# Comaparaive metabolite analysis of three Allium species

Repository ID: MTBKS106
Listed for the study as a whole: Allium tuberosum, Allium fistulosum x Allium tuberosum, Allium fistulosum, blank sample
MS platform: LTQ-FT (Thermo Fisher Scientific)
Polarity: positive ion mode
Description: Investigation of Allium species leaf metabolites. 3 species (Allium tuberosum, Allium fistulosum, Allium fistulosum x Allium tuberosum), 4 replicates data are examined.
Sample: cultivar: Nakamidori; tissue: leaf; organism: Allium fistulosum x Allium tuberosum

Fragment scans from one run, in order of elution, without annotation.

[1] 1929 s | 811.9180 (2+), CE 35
666.270:12 667.013:6 680.230:48 681.045:20 722.870:13 736.802:100 737.543:44 788.552:26 793.399:5 794.007:8 802.489:7 995.483:5 1065.528:5 1066.507:8 1164.536:8 1165.531:18 1166.505:7 1222.615:7

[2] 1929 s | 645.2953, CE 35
595.173:8 612.690:4 627.161:100

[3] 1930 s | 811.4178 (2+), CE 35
666.075:11 679.814:28 680.567:38 722.366:8 723.091:11 727.983:5 736.590:100 737.540:25 787.848:13 788.579:13 793.166:8 801.782:5 1065.524:8 1066.458:5 1164.527:17 1165.518:11 1221.588:7 1222.612:6

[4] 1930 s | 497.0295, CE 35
273.871:14 374.919:13 391.091:13 405.329:26 419.302:14 423.030:23 433.669:16 451.138:35 453.276:27 464.959:40 465.711:22 469.298:21 470.058:24 478.184:35 479.081:100 480.371:25 481.139:25 482.097:29

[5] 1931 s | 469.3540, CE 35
307.885:15 336.267:9 355.251:18 367.383:11 377.141:13 380.727:14 422.942:34 424.982:70 426.076:46 429.022:11 433.460:21 437.218:12 447.268:11 449.882:14 451.228:80 452.856:100 454.046:62 460.170:11

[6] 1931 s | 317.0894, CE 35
116.090:8 271.207:5 275.859:3 280.228:39 298.312:100 299.293:18

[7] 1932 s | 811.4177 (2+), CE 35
665.783:8 666.395:6 680.091:46 681.000:10 722.343:7 723.106:8 736.600:100 737.553:15 787.889:12 788.607:12 793.244:5 794.066:5 801.782:7 1065.470:7 1066.469:5 1164.505:16 1165.533:10 1221.583:6

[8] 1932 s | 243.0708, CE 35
107.083:6 135.138:4 145.099:4 159.051:12 173.194:6 189.970:7 196.962:6 211.125:11 212.100:11 213.040:17 215.215:8 215.993:12 219.122:4 225.044:100 233.969:16

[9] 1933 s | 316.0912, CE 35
240.213:4 249.267:4 253.925:3 261.060:4 269.254:4 273.111:7 274.839:5 279.274:19 280.306:40 288.215:8 297.279:53 298.349:100 300.325:3 307.084:9 309.312:3

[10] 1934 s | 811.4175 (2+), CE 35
665.764:7 666.503:8 680.096:45 681.005:8 722.587:11 727.738:5 736.606:100 737.497:16 788.167:18 793.298:6 794.170:4 801.730:5 1065.497:6 1066.518:3 1164.562:16 1165.584:9 1221.542:7 1222.594:4

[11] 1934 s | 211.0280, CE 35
86.034:10 109.087:9 140.089:5 141.049:11 164.019:5 165.176:6 167.136:5 175.045:5 176.163:7 183.173:25 193.107:47 193.852:7 194.935:100 196.052:13 196.903:8 198.079:5 198.812:9 201.991:28

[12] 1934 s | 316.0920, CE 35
116.051:11 132.155:6 208.991:5 219.006:6 241.077:8 242.150:8 253.275:6 261.056:28 273.044:14 274.135:7 274.995:10 279.279:25 280.268:54 287.318:8 287.998:5 295.161:5 298.249:100 306.702:11

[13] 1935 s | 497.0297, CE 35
208.914:13 285.154:14 333.143:14 355.204:13 370.717:13 375.124:19 421.074:21 422.442:13 423.278:27 455.736:38 465.191:36 477.067:17 478.369:76 479.185:100 480.465:49 481.847:22 487.795:28 488.727:18

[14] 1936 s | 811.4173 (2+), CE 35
666.045:20 679.843:43 680.547:51 722.650:20 728.448:6 736.288:83 737.147:100 788.078:31 788.990:6 793.185:9 793.939:8 802.067:8 994.488:6 1065.521:12 1164.502:29 1165.468:13 1221.559:9 1222.563:8

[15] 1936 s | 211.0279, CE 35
112.075:3 123.022:5 126.903:7 146.996:4 151.071:3 155.018:5 165.038:5 166.877:7 168.993:9 173.002:8 175.173:3 178.981:13 181.070:5 182.172:11 183.051:16 192.997:28 195.028:100 202.212:7

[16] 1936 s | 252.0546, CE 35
137.106:9 151.092:14 182.061:10 195.128:8 196.231:16 206.263:27 207.130:88 208.079:26 211.039:83 216.193:7 224.156:32 228.977:15 231.186:13 233.203:15 234.188:53 237.133:20 242.867:21 243.853:100

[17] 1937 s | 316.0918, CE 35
132.150:19 133.075:11 240.100:5 241.264:12 242.289:6 261.101:14 268.076:4 269.711:10 273.104:6 274.319:3 279.307:30 287.275:3 288.146:4 297.251:100 298.351:35

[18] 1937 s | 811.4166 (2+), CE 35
666.171:11 680.109:45 680.989:10 722.688:10 723.359:4 727.556:4 736.589:100 737.483:20 787.858:8 788.596:10 794.002:4 801.755:5 1065.426:6 1066.538:4 1164.488:13 1165.524:11 1221.569:7 1222.570:5

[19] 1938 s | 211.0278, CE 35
106.888:4 128.018:3 137.069:5 141.136:5 149.041:3 165.132:5 167.121:6 169.215:15 170.132:8 175.158:7 179.139:3 181.149:5 183.137:10 192.020:6 193.064:18 194.980:100 195.988:7 197.075:19

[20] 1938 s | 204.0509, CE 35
147.987:9 161.111:5 163.051:21 166.086:23 167.070:22 169.036:12 174.079:14 176.066:100 176.969:22 178.095:7 179.035:6 183.181:37 184.054:10 186.007:48 189.240:23 191.076:5 193.076:4 193.911:15

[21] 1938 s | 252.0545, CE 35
130.173:9 151.095:22 167.119:10 182.224:10 188.084:17 193.202:12 206.081:26 207.162:90 208.089:28 211.011:100 224.122:17 228.982:12 230.901:12 233.230:24 234.202:22 236.098:16 238.172:8 242.207:19

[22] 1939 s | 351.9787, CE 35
147.157:19 195.059:15 197.196:11 256.106:11 277.174:71 281.125:11 295.207:11 295.965:29 297.187:11 305.961:25 307.150:30 311.018:17 323.077:35 323.863:29 333.215:53 334.059:51 336.019:100 336.947:88

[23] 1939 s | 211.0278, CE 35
94.953:7 124.899:5 135.043:6 136.956:6 141.041:9 153.066:6 165.173:7 169.106:16 169.824:8 190.022:10 191.010:5 193.138:31 194.145:18 195.009:100 196.100:13 197.023:19 198.957:12 202.160:8

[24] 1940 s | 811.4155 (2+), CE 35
666.041:13 680.086:53 680.986:9 722.591:13 723.470:4 727.735:4 736.573:100 737.470:22 787.791:7 788.434:13 793.244:6 794.021:6 801.798:7 1065.492:7 1066.490:6 1164.536:16 1165.533:12 1221.556:7

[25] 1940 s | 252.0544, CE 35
86.091:17 151.061:13 181.937:21 206.259:14 207.126:93 210.086:16 211.057:100 224.148:14 228.909:11 233.258:14 234.219:25 235.046:9 236.154:14 237.061:22 237.981:10 240.816:10 243.740:92 244.724:13

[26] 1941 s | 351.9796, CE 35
146.948:17 257.230:18 276.977:30 278.020:21 279.966:17 282.126:20 305.935:21 307.245:42 308.159:24 308.882:21 310.326:29 315.234:23 323.246:54 324.119:21 333.136:31 334.074:71 335.999:100 336.946:66

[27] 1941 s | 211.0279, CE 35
67.068:4 84.959:4 129.145:3 136.954:10 141.071:4 144.035:3 146.186:7 147.095:3 155.158:7 167.160:9 170.049:5 181.058:4 192.164:3 193.056:12 194.072:11 195.091:100 197.167:4

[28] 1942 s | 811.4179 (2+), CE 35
666.077:25 679.810:43 680.503:46 722.643:25 736.364:100 737.029:77 737.910:6 787.801:15 788.482:19 793.229:13 794.014:6 802.035:9 994.467:7 1065.546:11 1164.516:26 1165.552:15 1221.573:10 1222.611:7

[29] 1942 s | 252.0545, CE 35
130.139:7 151.045:7 174.818:6 189.107:6 194.072:6 195.225:7 206.026:8 207.131:100 208.048:7 211.128:70 223.226:8 224.079:20 228.932:23 233.244:11 235.958:17 237.869:9 242.925:22 243.805:24

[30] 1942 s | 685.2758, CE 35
293.197:8 307.110:20 325.124:87 351.084:23 474.791:3 492.127:100 518.125:20

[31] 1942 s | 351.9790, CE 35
209.006:15 251.225:19 292.163:17 293.281:15 294.837:15 295.914:17 306.097:26 307.143:84 308.130:19 311.034:43 318.990:28 323.112:66 324.078:59 333.172:65 334.190:39 336.107:99 336.931:100 338.159:18

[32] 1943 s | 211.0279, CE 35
85.056:3 105.041:11 127.074:4 135.155:4 137.069:8 147.019:6 164.899:13 167.047:9 168.157:4 182.986:18 192.999:15 195.114:100 196.100:7 197.033:20 199.064:4 202.203:4

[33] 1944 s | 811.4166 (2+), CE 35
665.858:7 666.587:8 680.058:52 680.992:11 722.683:13 727.589:4 736.565:100 737.617:21 788.142:20 793.596:8 801.752:6 1065.405:7 1066.469:5 1164.586:16 1165.548:10 1166.583:4 1221.463:6 1222.498:5

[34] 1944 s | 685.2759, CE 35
293.214:7 307.180:18 325.077:88 351.188:23 492.095:100 518.024:19

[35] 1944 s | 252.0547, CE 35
181.940:6 189.050:8 195.128:8 197.026:10 207.214:96 209.060:10 211.073:100 224.097:15 224.877:7 228.920:25 234.155:27 235.221:9 236.032:15 237.193:19 238.142:14 243.066:22 243.948:59 244.881:9

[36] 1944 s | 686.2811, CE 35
293.125:8 307.143:19 308.245:6 325.134:86 326.204:25 351.151:22 352.106:8 492.173:100 493.212:41 518.041:19 518.985:8

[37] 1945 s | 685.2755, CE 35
293.192:7 307.110:21 325.124:87 351.061:23 492.068:100 518.037:17

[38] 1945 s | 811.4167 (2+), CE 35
665.885:10 666.680:6 680.117:48 681.053:6 722.399:6 723.119:8 727.605:4 736.564:100 737.516:19 787.808:12 788.562:13 793.256:8 801.734:8 1065.485:7 1164.545:17 1165.546:10 1221.599:6 1222.588:6

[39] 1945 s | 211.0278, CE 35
135.118:9 137.094:10 141.090:13 144.113:5 155.051:9 165.004:14 166.790:5 169.144:5 174.013:7 182.101:24 183.130:13 191.049:6 192.138:9 193.193:30 194.183:18 195.054:100 197.176:14 202.062:8

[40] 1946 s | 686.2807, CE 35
293.086:8 307.085:17 308.185:6 325.131:87 326.145:20 351.093:22 352.211:6 492.147:100 493.104:34 518.066:18 519.077:6

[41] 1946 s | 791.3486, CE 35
344.811:31 433.253:11 476.178:15 491.996:18 521.647:19 575.000:14 597.385:23 629.282:20 630.289:11 633.712:11 668.222:15 669.234:13 687.844:15 745.450:48 748.931:11 765.522:32 773.185:100 777.443:14

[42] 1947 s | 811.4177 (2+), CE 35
666.046:11 680.050:48 681.024:11 722.512:12 723.493:5 736.596:100 737.506:21 787.858:10 788.623:11 793.104:5 801.734:7 994.449:4 1065.558:8 1066.605:5 1164.547:17 1165.562:13 1221.551:7 1222.606:5

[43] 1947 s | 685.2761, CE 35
293.084:7 307.145:19 325.097:84 351.225:22 492.096:100 518.135:19

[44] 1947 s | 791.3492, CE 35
251.113:20 263.302:16 365.326:16 492.296:65 505.324:62 581.066:25 597.071:19 624.126:20 628.667:21 631.582:28 722.999:19 745.606:49 748.452:31 754.325:17 760.284:25 772.079:45 773.238:100 785.130:19

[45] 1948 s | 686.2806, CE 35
293.137:8 307.132:19 308.239:7 325.156:88 326.138:29 351.120:21 352.200:9 492.159:100 493.156:48 518.049:21 519.026:9

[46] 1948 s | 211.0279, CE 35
105.135:5 143.111:3 155.052:9 169.098:12 169.953:6 175.141:5 179.080:5 182.992:9 193.172:33 195.147:100 197.078:21 198.981:9

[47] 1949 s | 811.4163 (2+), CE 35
666.069:20 679.855:43 680.565:53 722.621:23 728.103:8 736.390:100 737.032:89 787.859:20 788.463:12 793.264:11 794.120:7 801.802:8 994.456:7 1065.530:12 1066.530:8 1164.484:32 1165.578:16 1221.551:11

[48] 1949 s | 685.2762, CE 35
293.116:7 307.118:19 325.083:84 351.142:25 492.085:100 509.192:11 518.074:18

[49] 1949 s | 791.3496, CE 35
470.899:22 491.945:27 581.010:25 597.471:25 629.135:93 666.169:23 745.238:37 746.136:30 755.159:30 759.669:27 766.990:30 767.970:31 768.932:56 772.975:57 773.577:100 774.661:53 779.200:35 782.151:26

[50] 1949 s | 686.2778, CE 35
293.175:8 294.261:3 307.108:19 308.128:8 325.142:90 326.154:36 351.076:22 352.078:9 492.135:100 493.122:56 509.178:18 510.287:12 518.093:20 519.144:12 561.153:5 668.125:4

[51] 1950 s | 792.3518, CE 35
368.028:11 462.092:12 493.273:14 553.400:16 586.679:13 602.901:16 618.425:13 630.181:55 710.484:18 727.560:12 742.371:16 745.544:21 756.524:29 760.479:45 774.004:100 775.295:50 782.873:22 783.983:18

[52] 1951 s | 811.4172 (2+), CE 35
666.039:22 679.805:49 680.511:58 722.694:22 727.988:8 736.338:100 737.049:95 737.914:7 788.188:32 793.079:10 802.082:9 1065.495:15 1066.631:7 1164.584:31 1165.574:16 1166.642:7 1221.555:10 1222.655:8

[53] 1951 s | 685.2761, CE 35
293.214:6 307.135:19 325.205:88 351.187:21 368.237:4 492.153:100 509.136:60 517.994:23 520.205:6 561.220:11 667.235:5

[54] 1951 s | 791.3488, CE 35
371.971:21 491.879:27 553.634:55 587.833:37 607.139:20 621.277:19 623.876:43 632.105:34 681.505:26 693.606:20 709.169:22 739.344:26 745.503:56 750.794:84 772.959:100 774.050:26 776.409:26 777.601:19

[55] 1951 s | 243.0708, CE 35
161.091:3 183.196:4 193.171:5 197.188:18 202.009:45 206.024:4 207.192:6 215.169:18 221.114:3 225.110:100 233.889:11 234.864:7 235.877:17 239.109:4

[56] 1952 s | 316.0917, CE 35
133.008:3 210.237:5 223.267:7 250.268:3 261.246:3 272.300:4 273.230:5 274.922:3 279.265:34 280.327:9 287.949:4 297.223:100 298.274:21 307.693:5

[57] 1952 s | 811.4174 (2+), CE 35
666.066:20 679.803:43 680.521:44 722.706:19 727.753:6 736.356:100 737.071:86 788.162:29 789.143:6 793.192:9 801.774:11 994.380:5 1065.476:12 1164.520:29 1165.498:15 1166.505:6 1221.575:10 1222.614:7

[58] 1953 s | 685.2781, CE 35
307.178:7 316.115:3 325.173:35 342.221:6 351.213:9 368.120:6 492.104:48 509.267:100 518.162:16 535.101:3 561.287:23 667.279:7

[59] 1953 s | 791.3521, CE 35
416.297:21 481.124:26 518.295:20 518.957:19 522.346:26 548.344:45 553.489:24 579.387:24 622.530:23 685.381:24 710.894:20 732.892:37 745.105:100 747.929:30 755.376:48 772.884:90 773.764:31 774.497:48

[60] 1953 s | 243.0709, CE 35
137.138:4 165.184:9 169.003:4 197.013:8 199.093:4 200.044:6 202.093:37 219.921:3 221.200:3 222.001:9 225.156:100 227.061:9 229.199:4 235.050:11

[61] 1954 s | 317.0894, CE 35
133.108:5 211.265:6 242.194:8 247.049:5 254.155:6 261.099:10 271.226:19 273.086:6 276.017:4 280.191:11 281.210:9 285.061:4 289.255:4 296.284:11 298.256:100 299.256:18 301.122:4 309.154:5

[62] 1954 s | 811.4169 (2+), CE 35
666.068:14 667.149:5 680.111:55 680.973:11 722.623:14 728.008:6 736.601:100 737.480:24 788.110:16 793.269:8 794.074:5 801.642:7 994.433:5 1065.565:9 1164.569:18 1165.536:12 1221.517:8 1222.470:6

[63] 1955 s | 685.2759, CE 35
316.101:3 325.225:24 342.226:5 351.154:5 368.201:6 492.183:29 509.158:100 518.279:12 520.274:3 535.160:4 561.140:18 667.266:7

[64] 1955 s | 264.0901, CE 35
218.027:6 235.965:4 246.293:4 248.973:100

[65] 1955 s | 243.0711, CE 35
77.106:5 169.067:4 193.213:3 197.106:20 201.085:6 202.087:40 211.223:10 212.240:10 215.122:9 220.959:4 225.144:100 226.989:4

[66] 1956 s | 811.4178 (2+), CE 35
665.733:9 666.573:9 680.096:46 681.070:7 722.337:5 723.081:9 727.765:5 736.574:100 737.481:20 788.100:18 793.576:6 801.691:6 994.463:4 1065.530:6 1164.553:17 1165.556:10 1166.513:4 1221.579:5

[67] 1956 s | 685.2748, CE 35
316.148:4 325.121:14 342.170:5 351.121:4 368.076:6 492.116:25 509.168:100 518.071:23 520.303:4 561.230:22 667.228:10

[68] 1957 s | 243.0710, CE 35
109.029:3 151.161:3 165.133:3 183.124:5 197.192:7 202.101:65 207.167:6 215.108:4 225.179:100 227.159:10 235.286:30

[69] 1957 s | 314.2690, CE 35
132.041:41 240.281:17 248.246:6 260.225:6 278.249:29 296.268:100

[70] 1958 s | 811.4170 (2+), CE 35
666.034:22 680.081:81 680.982:12 722.640:23 727.684:7 736.330:93 737.020:100 788.050:32 792.883:8 793.705:14 801.774:10 994.460:8 1065.495:11 1066.629:7 1164.563:27 1165.543:16 1221.612:12 1222.541:9

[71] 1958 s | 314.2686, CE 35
132.157:44 222.282:4 240.260:15 248.292:4 278.244:28 296.231:100

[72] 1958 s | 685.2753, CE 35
220.050:3 316.135:3 325.122:22 342.181:5 351.065:24 368.022:8 492.172:39 509.286:100 517.557:6 518.249:75 520.322:4 535.193:4 561.281:19 667.276:8 668.263:3

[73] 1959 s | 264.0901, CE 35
248.962:100

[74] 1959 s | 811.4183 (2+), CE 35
666.068:13 680.058:52 680.952:10 722.664:14 736.581:100 737.499:20 788.112:21 793.112:7 793.973:6 802.023:5 994.657:3 1065.404:8 1066.468:5 1164.554:16 1165.611:11 1166.590:3 1221.560:6 1222.520:5
